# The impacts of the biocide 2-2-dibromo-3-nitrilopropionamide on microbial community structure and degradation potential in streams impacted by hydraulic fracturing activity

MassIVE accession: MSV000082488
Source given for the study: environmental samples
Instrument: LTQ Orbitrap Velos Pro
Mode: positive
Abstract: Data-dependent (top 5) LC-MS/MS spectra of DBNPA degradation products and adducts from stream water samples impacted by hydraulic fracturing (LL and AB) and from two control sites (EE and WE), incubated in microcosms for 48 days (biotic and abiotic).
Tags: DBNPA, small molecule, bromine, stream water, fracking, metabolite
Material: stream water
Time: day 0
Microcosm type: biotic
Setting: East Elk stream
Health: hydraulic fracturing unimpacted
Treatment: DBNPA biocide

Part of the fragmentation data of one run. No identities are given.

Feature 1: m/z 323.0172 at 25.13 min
- 323.019;100
- 305.028;17
- 304.024;78
- 295.024;72
- 279.029;1
- 267.029;2
- 251.034;57
- 239.034;1
- 223.039;7
- 175.003;2

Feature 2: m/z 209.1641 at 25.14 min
- 209.165;34
- 192.139;9
- 191.154;1
- 190.933;7
- 167.911;2
- 166.159;2
- 139.087;90
- 127.087;60
- 126.091;1
- 122.060;2
- 110.060;12
- 100.112;100
- 98.097;3
- 96.081;6
- 94.065;1
- 84.081;5
- 83.086;6
- 82.065;4

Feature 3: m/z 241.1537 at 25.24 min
- 224.128;31
- 223.144;100
- 213.160;3
- 206.118;2
- 205.134;9
- 199.144;2
- 197.165;4
- 196.133;1
- 195.149;1
- 182.118;3
- 171.149;5
- 143.118;9
- 128.071;4
- 127.123;2
- 114.091;14
- 113.107;4
- 100.112;4
- 98.096;1
- 96.081;3

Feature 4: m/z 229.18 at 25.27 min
- 214.000;4
- 212.082;12
- 211.172;100
- 210.947;6
- 209.165;28
- 191.828;5
- 172.920;4
- 170.216;5
- 151.039;25
- 123.945;5
- 120.024;9
- 119.951;10
- 111.950;4
- 109.025;4
- 108.044;17
- 105.935;7
- 101.115;5
- 87.928;4
- 77.891;4
- 72.054;4
- 70.003;5
- 66.005;4
- 62.904;4
- 56.014;4
- 52.955;4
- 51.034;4

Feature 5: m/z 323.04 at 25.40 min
- 305.028;22
- 304.024;100
- 295.024;95
- 279.029;1
- 267.029;2
- 251.034;75
- 239.034;2
- 223.039;9
- 175.002;3

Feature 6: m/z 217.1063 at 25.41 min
- 199.097;46
- 173.081;45
- 155.070;100
- 136.063;2
- 129.055;1
- 111.080;4
- 111.044;6
- 83.086;2

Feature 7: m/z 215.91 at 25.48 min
- 215.912;44
- 207.070;6
- 200.094;9
- 198.055;15
- 197.981;8
- 197.972;11
- 197.926;9
- 197.901;100
- 188.071;30
- 188.035;9
- 187.087;24
- 186.089;6
- 185.084;8
- 163.098;6
- 159.065;35
- 153.992;15
- 151.806;6
- 151.157;6
- 134.149;7
- 119.975;8
- 119.951;29
- 116.995;7
- 113.964;7
- 111.048;6
- 70.070;6
- 59.894;7
- 51.949;6

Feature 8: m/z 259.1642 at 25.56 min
- 242.139;18
- 241.155;100
- 240.954;2
- 240.877;3
- 238.923;2
- 235.870;2
- 225.160;5
- 224.128;3
- 223.181;3
- 223.144;11
- 214.942;2
- 214.144;11
- 212.946;23
- 205.134;3
- 180.139;3
- 175.112;2
- 160.990;4
- 156.138;4
- 152.071;2
- 143.117;2
- 119.951;3
- 117.138;2
- 114.128;4
- 114.091;11
- 113.107;2
- 100.112;4
- 98.096;3
- 96.081;3

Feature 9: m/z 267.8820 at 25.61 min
- 251.967;26
- 250.968;87
- 244.875;10
- 240.065;18
- 239.081;4
- 239.034;6
- 226.863;5
- 225.943;8
- 225.160;14
- 223.953;7
- 222.034;16
- 221.247;4
- 201.787;4
- 196.981;4
- 196.076;11
- 195.044;21
- 188.942;75
- 187.977;18
- 187.958;9
- 187.934;13
- 185.980;7
- 175.003;59
- 162.031;5
- 158.177;5
- 136.062;100
- 123.999;4
- 119.951;8
- 96.091;4

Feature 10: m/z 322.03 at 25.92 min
- 322.035;3
- 305.028;1
- 304.024;100
- 295.024;25
- 251.034;19
- 223.039;2
- 175.002;1

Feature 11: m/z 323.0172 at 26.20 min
- 323.019;100
- 305.028;18
- 304.024;88
- 295.024;75
- 279.029;1
- 267.029;2
- 251.034;54
- 239.034;1
- 223.039;6
- 175.003;2

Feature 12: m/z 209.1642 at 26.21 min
- 209.165;27
- 192.138;9
- 190.933;5
- 167.911;1
- 166.159;2
- 139.087;91
- 127.087;63
- 126.091;1
- 122.060;3
- 110.060;12
- 100.112;100
- 98.096;4
- 96.081;6
- 84.081;5
- 83.086;6
- 82.065;4

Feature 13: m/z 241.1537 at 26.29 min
- 224.128;30
- 223.144;100
- 213.160;3
- 206.118;1
- 205.134;7
- 199.144;1
- 197.165;3
- 196.133;1
- 182.118;3
- 171.149;6
- 143.118;9
- 128.071;3
- 127.123;3
- 117.139;1
- 114.091;12
- 113.107;3
- 100.112;4
- 96.081;2

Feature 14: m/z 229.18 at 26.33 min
- 212.106;6
- 211.759;5
- 211.172;100
- 209.165;26
- 203.907;4
- 201.113;5
- 195.833;4
- 150.951;4
- 127.899;6
- 124.168;5
- 119.951;8
- 112.099;4
- 108.044;14
- 100.112;7
- 84.965;3
- 79.054;4
- 77.003;5
- 64.066;4
- 52.942;4

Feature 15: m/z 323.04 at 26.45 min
- 305.028;23
- 304.024;100
- 295.024;90
- 279.029;1
- 267.029;2
- 251.034;67
- 239.034;1
- 223.039;8
- 175.003;2

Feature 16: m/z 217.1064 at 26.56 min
- 199.097;48
- 173.081;48
- 155.070;100
- 136.063;2
- 129.055;1
- 111.081;4
- 111.044;6
- 83.086;2

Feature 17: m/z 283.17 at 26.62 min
- 274.014;2
- 267.016;5
- 266.020;1
- 265.165;9
- 265.061;5
- 264.913;1
- 264.829;5
- 255.077;1
- 255.029;1
- 239.149;25
- 221.138;10
- 202.074;1
- 195.123;25
- 177.112;81
- 151.097;1
- 133.086;100
- 89.060;39

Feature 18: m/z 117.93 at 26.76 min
- 107.036;58
- 106.114;54
- 104.900;57
- 99.935;69
- 73.945;75
- 67.994;56
- 59.923;57
- 56.021;61
- 55.934;100
- 55.932;53
- 53.896;51
- 51.052;65
- 51.040;54

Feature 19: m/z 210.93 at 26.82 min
- 205.999;2
- 202.004;3
- 196.994;3
- 193.142;3
- 192.139;1
- 187.988;1
- 187.917;43
- 184.944;1
- 183.044;2
- 182.154;1
- 169.906;100
- 166.933;2
- 155.049;1
- 140.090;17
- 139.087;12
- 128.090;9
- 127.087;11
- 111.064;2
- 110.060;2
- 101.115;15
- 100.112;16
- 84.081;1

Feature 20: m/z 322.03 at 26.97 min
- 304.024;100
- 295.024;22
- 251.034;17
- 223.039;2
- 175.002;1

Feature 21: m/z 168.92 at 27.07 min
- 165.090;19
- 157.046;40
- 151.896;28
- 151.112;48
- 151.075;100
- 150.915;100
- 150.908;23
- 147.068;38
- 141.055;47
- 127.039;70
- 123.081;40
- 120.024;29
- 119.976;26
- 119.951;62
- 109.065;27
- 80.971;30
- 80.896;20
- 54.982;18

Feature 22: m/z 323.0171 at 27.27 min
- 323.019;100
- 305.028;21
- 304.024;90
- 295.024;71
- 279.029;1
- 267.029;2
- 251.034;54
- 239.034;1
- 223.039;6
- 175.002;3

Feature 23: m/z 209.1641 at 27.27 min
- 209.165;24
- 192.138;10
- 191.154;1
- 190.933;4
- 166.159;2
- 139.087;94
- 127.087;62
- 126.091;1
- 122.060;3
- 110.060;12
- 100.112;100
- 98.096;3
- 96.081;6
- 84.081;4
- 83.086;6
- 82.065;4

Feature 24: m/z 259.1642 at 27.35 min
- 242.139;100
- 241.155;13
- 224.128;5
- 214.144;1
- 212.946;4
- 128.071;8
- 114.091;17

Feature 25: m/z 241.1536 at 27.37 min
- 224.128;32
- 223.180;2
- 223.144;100
- 213.159;2
- 205.134;8
- 199.144;2
- 197.165;4
- 196.133;1
- 195.149;1
- 182.118;3
- 171.149;5
- 168.102;1
- 143.118;9
- 128.071;3
- 127.123;3
- 117.139;1
- 114.091;12
- 113.107;3
- 100.112;4
- 96.081;2

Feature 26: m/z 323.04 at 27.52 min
- 323.040;3
- 305.028;23
- 304.024;100
- 295.024;86
- 279.029;1
- 267.029;2
- 251.034;62
- 239.034;1
- 223.039;7
- 175.003;3

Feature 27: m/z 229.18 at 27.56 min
- 220.934;5
- 219.096;4
- 212.989;4
- 212.082;8
- 211.172;100
- 209.165;28
- 202.951;4
- 183.925;4
- 181.983;4
- 166.949;4
- 119.951;11
- 108.044;68
- 101.115;5
- 100.112;6
- 99.085;4
- 91.097;4
- 87.996;4
- 86.092;4
- 79.076;4
- 73.933;4
- 57.898;4

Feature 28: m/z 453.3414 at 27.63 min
- 436.337;100
- 436.032;11
- 435.974;9
- 435.950;14
- 435.334;8
- 424.080;4
- 412.958;9
- 412.019;4
- 409.973;21
- 409.103;4
- 393.014;7
- 384.068;7
- 381.980;4
- 368.970;10
- 263.909;3
- 244.985;4
- 231.812;4
- 210.170;4
- 209.165;6
- 207.053;4
- 205.221;4
- 151.162;4
- 142.928;5
- 136.849;3

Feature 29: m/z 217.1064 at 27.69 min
- 199.097;43
- 173.081;43
- 155.070;100
- 136.063;2
- 129.055;1
- 111.081;4
- 111.044;6
- 83.086;2

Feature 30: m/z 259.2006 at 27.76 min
- 242.175;5
- 242.139;19
- 241.155;8
- 227.176;52
- 224.129;1
- 214.144;1
- 212.946;2
- 210.149;13
- 209.165;100
- 128.071;2
- 117.139;5
- 114.091;4
- 100.112;16

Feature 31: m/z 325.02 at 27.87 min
- 325.024;82
- 306.030;11
- 297.029;3
- 296.027;100
- 295.024;6
- 268.032;2
- 253.040;1
- 252.038;70
- 251.034;10
- 240.037;1
- 224.043;7
- 223.039;2
- 175.003;1

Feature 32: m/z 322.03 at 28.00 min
- 322.035;3
- 304.024;100
- 295.024;20
- 251.034;15
- 223.039;2
- 175.003;2

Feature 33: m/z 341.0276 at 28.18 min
- 332.940;1
- 325.986;13
- 324.987;23
- 324.881;4
- 324.265;3
- 324.201;3
- 324.097;9
- 324.022;100
- 323.969;3
- 323.105;2
- 323.037;7
- 323.019;27
- 310.800;1
- 297.954;3
- 297.155;7
- 296.082;4
- 295.993;3
- 295.044;2
- 273.953;3
- 267.961;7
- 255.943;24
- 251.949;5
- 248.273;1
- 243.883;2
- 234.178;2
- 227.176;1
- 209.164;2
- 120.024;2

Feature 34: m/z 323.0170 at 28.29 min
- 323.019;100
- 305.028;20
- 304.024;92
- 295.024;72
- 279.029;1
- 267.029;2
- 251.034;55
- 223.039;6
- 175.003;2

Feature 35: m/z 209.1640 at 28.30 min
- 209.165;30
- 192.138;10
- 191.154;1
- 190.933;4
- 166.159;2
- 139.087;94
- 127.087;64
- 126.092;1
- 122.060;2
- 110.060;13
- 100.112;100
- 98.096;4
- 96.081;6
- 84.081;5
- 83.086;7
- 82.065;5

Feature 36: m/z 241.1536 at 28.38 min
- 232.015;2
- 224.128;36
- 223.144;100
- 220.015;1
- 213.160;2
- 213.074;2
- 206.117;1
- 205.134;6
- 199.144;1
- 197.165;4
- 182.118;3
- 171.149;7
- 168.102;1
- 143.118;9
- 128.071;3
- 127.123;2
- 117.139;1
- 114.091;11
- 113.107;3
- 100.112;4
- 96.081;2

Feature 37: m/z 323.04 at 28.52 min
- 323.040;2
- 305.028;24
- 304.024;100
- 295.024;82
- 267.029;2
- 251.034;64
- 239.034;1
- 223.039;7
- 175.003;3

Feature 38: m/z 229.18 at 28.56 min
- 225.127;3
- 212.105;3
- 212.095;4
- 212.083;5
- 211.172;100
- 209.165;29
- 208.995;4
- 119.951;8
- 119.042;3
- 114.022;3
- 108.044;60
- 105.077;3
- 102.874;4
- 95.124;3
- 92.121;3
- 88.933;3
- 88.913;3
- 86.010;3
- 71.978;3
- 68.933;3
- 50.995;3
- 50.924;3

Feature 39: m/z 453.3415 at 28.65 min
- 441.760;3
- 436.337;100
- 436.033;8
- 435.953;19
- 435.333;10
- 430.969;6
- 412.960;6
- 409.971;17
- 402.679;4
- 393.014;5
- 379.017;3
- 368.969;8
- 336.236;3
- 324.001;4
- 299.793;3
- 278.015;4
- 273.170;4
- 247.774;3
- 227.786;3
- 226.191;4
- 210.167;4
- 209.165;9
- 201.869;4
- 179.935;3
- 159.011;3
- 135.025;3
- 120.024;5
- 119.951;5

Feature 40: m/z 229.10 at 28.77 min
- 219.873;6
- 211.172;96
- 210.168;100
- 209.165;27
- 196.062;4
- 190.991;5
- 182.951;5
- 139.907;5
- 121.148;4
- 118.142;5
- 114.930;5
- 109.066;5
- 108.044;90
- 101.116;7
- 100.112;9
- 64.936;4
- 61.952;5
- 57.987;5
- 52.068;4

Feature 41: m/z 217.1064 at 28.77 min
- 199.097;46
- 173.081;45
- 155.070;100
- 136.063;2
- 129.055;1
- 111.080;4
- 111.044;6
- 83.085;2

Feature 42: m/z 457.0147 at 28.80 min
- 457.009;5
- 440.136;2
- 439.328;44
- 439.150;3
- 439.025;3
- 438.997;6
- 438.963;5
- 433.730;2
- 421.318;6
- 415.716;2
- 414.021;2
- 413.018;9
- 412.104;9
- 412.066;5
- 411.118;4
- 396.012;6
- 395.155;1
- 395.009;22
- 394.972;6
- 359.040;37
- 341.029;100
- 323.018;26
- 303.973;1
- 295.806;2
- 276.143;1
- 233.223;1
- 209.048;1
- 178.172;1

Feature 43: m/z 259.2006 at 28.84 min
- 242.175;5
- 242.139;3
- 241.155;3
- 227.176;53
- 214.144;2
- 210.149;15
- 209.165;100
- 139.087;1
- 117.139;5
- 100.112;18

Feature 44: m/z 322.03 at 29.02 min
- 304.024;100
- 295.024;18
- 251.034;14
- 223.039;1
- 175.003;2

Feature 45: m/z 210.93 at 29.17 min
- 205.999;7
- 202.004;10
- 197.005;2
- 196.994;9
- 193.142;8
- 192.138;5
- 187.989;4
- 187.917;43
- 183.044;4
- 182.154;2
- 169.906;100
- 167.163;3
- 155.049;2
- 140.090;33
- 139.087;23
- 128.090;21
- 127.087;19
- 118.050;4
- 111.063;4
- 110.060;3
- 101.115;33
- 100.112;33
- 97.084;2
- 96.081;2
- 85.084;3
- 84.089;2
- 84.081;3
- 83.085;2

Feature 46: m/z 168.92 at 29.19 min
- 151.927;14
- 151.896;29
- 151.111;24
- 151.076;91
- 151.038;15
- 150.914;65
- 149.906;24
- 147.068;100
- 147.045;15
- 144.904;15
- 141.091;23
- 141.055;25
- 138.060;14
- 127.039;52
- 123.080;56
- 122.162;15
- 120.023;25
- 119.951;41
- 115.868;14
- 112.884;16
- 109.065;29
- 105.935;23
- 103.057;13
- 77.104;16
- 56.970;14

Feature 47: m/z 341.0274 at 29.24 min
- 325.987;17
- 324.987;26
- 324.880;2
- 324.265;4
- 324.099;8
- 324.082;3
- 324.022;100
- 323.073;1
- 323.037;9
- 323.019;32
- 322.033;2
- 313.054;2
- 297.953;2
- 297.155;7
- 296.082;3
- 295.993;4
- 294.228;1
- 267.962;5
- 265.769;1
- 255.943;7
- 251.949;4
- 234.178;8
- 209.164;2
- 177.816;1
- 160.078;1
- 119.951;1
- 114.013;1
- 84.995;1

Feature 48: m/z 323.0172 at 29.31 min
- 323.019;100
- 305.028;19
- 304.024;87
- 295.024;65
- 279.029;1
- 267.029;2
- 251.034;50
- 239.034;1
- 223.039;6
- 175.003;2

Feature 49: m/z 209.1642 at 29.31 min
- 209.165;44
- 192.139;9
- 190.933;4
- 166.159;2
- 139.087;96
- 127.087;63
- 126.091;1
- 122.060;2
- 110.060;13
- 100.112;100
- 98.097;3
- 96.081;7
- 84.081;4
- 83.086;6
- 82.065;5

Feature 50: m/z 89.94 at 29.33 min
- 88.004;56
- 87.004;51
- 83.997;35
- 82.996;40
- 79.904;24
- 78.999;100
- 77.999;91
- 76.068;19
- 70.087;21
- 51.985;20

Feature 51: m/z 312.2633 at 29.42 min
- 312.264;2
- 302.929;1
- 295.238;62
- 295.024;4
- 294.254;13
- 294.039;3
- 281.899;2
- 277.228;4
- 251.889;1
- 244.202;69
- 227.176;41
- 226.191;2
- 212.165;5
- 210.149;11
- 209.165;78
- 185.201;18
- 168.175;100
- 166.159;4
- 128.071;2
- 117.139;1
- 100.112;12
